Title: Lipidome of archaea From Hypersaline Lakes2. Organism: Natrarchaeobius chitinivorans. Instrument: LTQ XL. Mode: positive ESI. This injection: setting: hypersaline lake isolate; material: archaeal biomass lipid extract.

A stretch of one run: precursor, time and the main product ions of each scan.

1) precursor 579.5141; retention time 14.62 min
[133.0934,3564]
[177.1843,2340]
[221.2337,1812]
[265.2039,1130]
[309.2646,1265]
[327.2297,10000]
[328.2899,1271]
[341.3210,2517]
[385.3002,4314]
[491.5460,1456]

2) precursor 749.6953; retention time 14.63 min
[155.0757,10000]
[240.9884,8623]
[327.0404,7129]
[380.2542,3574]
[466.3892,2720]
[498.7804,2391]
[552.2550,2462]
[688.3967,2612]
[697.8097,4331]
[747.4500,4629]

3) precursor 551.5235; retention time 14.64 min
[133.0872,4285]
[177.1442,3096]
[221.2274,2255]
[309.2914,1127]
[313.3136,4114]
[327.3145,10000]
[357.2828,6665]
[358.3228,1547]
[463.4824,2722]
[507.3902,1697]

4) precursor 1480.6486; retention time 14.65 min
[412.9072,4897]
[431.1829,3010]
[499.1385,4905]
[517.1630,3140]
[584.9849,8330]
[671.0186,10000]
[757.0566,7583]
[843.0908,5923]
[928.9240,6875]
[1014.8170,3616]

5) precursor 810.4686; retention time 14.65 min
[431.1774,1089]
[449.2314,972]
[517.2536,1221]
[603.2866,1091]
[689.2569,916]
[707.1733,2389]
[708.3383,798]
[775.1849,1672]
[793.2678,10000]
[794.3810,2832]

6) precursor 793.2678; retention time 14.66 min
[345.1980,2047]
[363.1690,1589]
[431.2834,3730]
[449.1779,3792]
[517.2952,4993]
[535.2048,2598]
[603.2368,3816]
[689.1603,3645]
[707.2175,10000]
[775.2866,7241]

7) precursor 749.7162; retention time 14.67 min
[155.1301,10000]
[240.9782,7798]
[326.8949,5991]
[380.2368,2148]
[466.2780,2113]
[552.4159,2478]
[671.1518,1884]
[688.6371,4204]
[698.1912,3816]
[747.4948,4272]

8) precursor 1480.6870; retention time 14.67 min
[326.8439,4854]
[413.0118,3867]
[498.9161,9160]
[517.2506,3291]
[585.0774,8628]
[671.1088,9824]
[757.1157,10000]
[842.9263,7944]
[928.9954,4827]
[929.9902,3486]

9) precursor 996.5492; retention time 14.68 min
[517.2262,1877]
[531.2070,1996]
[603.2672,1533]
[617.2551,2496]
[703.2487,2974]
[789.1915,1925]
[893.2903,4360]
[961.3875,2423]
[979.3063,10000]
[980.3950,3042]

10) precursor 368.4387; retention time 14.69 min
[149.1311,679]
[263.3288,442]
[315.3427,950]
[350.3721,10000]
[351.4266,7241]

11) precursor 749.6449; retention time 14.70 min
[155.0957,10000]
[240.9709,7603]
[259.2346,3240]
[327.2230,2866]
[345.1774,3723]
[380.1964,2781]
[552.3287,2883]
[602.8054,4839]
[697.9344,4353]
[747.4500,4812]

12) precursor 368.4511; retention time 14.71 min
[97.1320,888]
[111.0922,1494]
[199.2412,789]
[203.2152,631]
[221.2276,781]
[233.1938,791]
[235.2617,1033]
[237.2105,1252]
[263.2005,754]
[350.3672,10000]

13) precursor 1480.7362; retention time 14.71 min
[413.0019,3340]
[498.8473,6523]
[517.1773,3369]
[584.6133,5444]
[585.2152,5059]
[603.2699,3442]
[671.0919,10000]
[756.9459,9351]
[842.9534,9097]
[929.2958,3999]

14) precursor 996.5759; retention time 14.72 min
[603.1672,2028]
[617.1002,3135]
[703.1796,2363]
[789.1859,2065]
[875.3752,2004]
[893.1979,5249]
[961.2739,3315]
[978.7248,2130]
[979.3441,10000]
[980.3793,3113]

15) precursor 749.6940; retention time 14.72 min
[155.0986,10000]
[240.8300,9570]
[327.1894,4629]
[368.6508,3445]
[380.2471,3557]
[466.2488,3037]
[603.1943,3030]
[645.7089,4050]
[697.9934,5220]
[747.5016,7314]

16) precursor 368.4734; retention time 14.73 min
[97.1198,1350]
[165.1939,858]
[193.2039,1001]
[207.2321,942]
[219.1119,1154]
[333.3750,10000]
[334.4011,1188]
[348.3281,1163]
[349.4059,955]
[350.4057,9521]

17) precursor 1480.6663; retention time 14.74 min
[326.6657,4688]
[413.0548,4211]
[498.9510,4058]
[585.0653,6880]
[603.2163,2676]
[671.0190,10000]
[757.0598,7124]
[842.9041,6587]
[929.2609,3237]
[1015.0371,3184]

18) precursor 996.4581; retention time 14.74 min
[517.2567,1836]
[531.2562,1998]
[617.2586,2551]
[703.2715,2588]
[789.1707,2222]
[875.3079,1819]
[893.2703,3967]
[961.3394,3274]
[979.2783,10000]
[980.3281,3403]

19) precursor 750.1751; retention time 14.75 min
[155.0181,10000]
[241.0037,6934]
[326.8472,6855]
[412.9289,2130]
[552.2878,3420]
[559.2067,2203]
[645.5225,2832]
[688.7078,2837]
[698.0314,3672]
[747.5693,4280]

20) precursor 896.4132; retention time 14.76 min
[449.1581,1310]
[517.1829,2284]
[535.1973,1583]
[603.2960,2615]
[689.2068,1705]
[775.3569,1270]
[793.2048,3232]
[861.2820,2015]
[879.2435,10000]
[880.2593,3425]

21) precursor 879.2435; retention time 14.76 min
[431.2520,3110]
[449.2821,3655]
[517.2178,6567]
[535.1453,3245]
[603.2291,7808]
[621.2221,2932]
[689.3099,7144]
[775.3264,4700]
[793.2081,10000]
[861.3138,8662]

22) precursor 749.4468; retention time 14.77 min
[155.1346,10000]
[240.9076,6899]
[326.9119,5864]
[368.4320,4546]
[552.3747,2371]
[584.9643,2273]
[602.9240,2759]
[688.4603,3240]
[698.0142,3618]
[747.5374,4375]

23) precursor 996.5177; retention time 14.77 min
[517.1783,1661]
[531.1906,1941]
[617.2657,2935]
[703.1913,2419]
[789.2610,2209]
[875.2510,2456]
[893.3658,3735]
[961.1890,2988]
[979.4034,10000]
[980.3547,2842]

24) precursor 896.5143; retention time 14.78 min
[449.1440,1428]
[517.2175,2515]
[535.1981,1519]
[603.1891,2400]
[689.2958,1891]
[775.2746,1423]
[793.2435,3179]
[861.3198,1638]
[879.2014,10000]
[880.3335,3291]

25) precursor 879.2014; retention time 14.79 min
[431.2695,2705]
[449.1935,2827]
[517.1543,4148]
[535.2875,3997]
[603.2587,5908]
[621.1708,2198]
[689.1620,5259]
[775.3266,4626]
[793.1918,10000]
[861.2778,7280]

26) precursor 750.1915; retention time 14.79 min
[155.1771,10000]
[240.8974,6470]
[326.8176,5645]
[380.2614,2150]
[466.3150,2416]
[552.3202,1943]
[688.5010,2546]
[697.9991,4121]
[747.5804,5542]
[748.5328,2008]

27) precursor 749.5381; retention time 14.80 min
[155.1593,10000]
[240.9105,7383]
[326.7203,6206]
[368.4468,8828]
[380.3322,2527]
[466.3193,5728]
[638.3058,2408]
[689.1516,4099]
[731.6070,2434]
[747.6046,3762]

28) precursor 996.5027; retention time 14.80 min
[517.3087,1799]
[531.2496,2260]
[617.2554,2384]
[703.3025,3040]
[789.1586,2183]
[893.2512,4534]
[894.3777,1588]
[961.3704,2583]
[979.2901,10000]
[980.4236,3250]

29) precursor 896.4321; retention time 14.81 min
[449.1975,1570]
[517.2026,2739]
[535.1581,1713]
[603.2128,2218]
[689.2758,1544]
[775.3067,1688]
[793.2406,3308]
[861.2116,1858]
[879.1931,10000]
[880.1921,3435]

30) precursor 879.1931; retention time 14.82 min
[431.1495,2783]
[449.0857,2566]
[517.1862,5034]
[535.0942,3833]
[603.2937,5449]
[621.3735,2144]
[689.2320,3691]
[775.2436,3906]
[793.1463,10000]
[861.2889,6660]
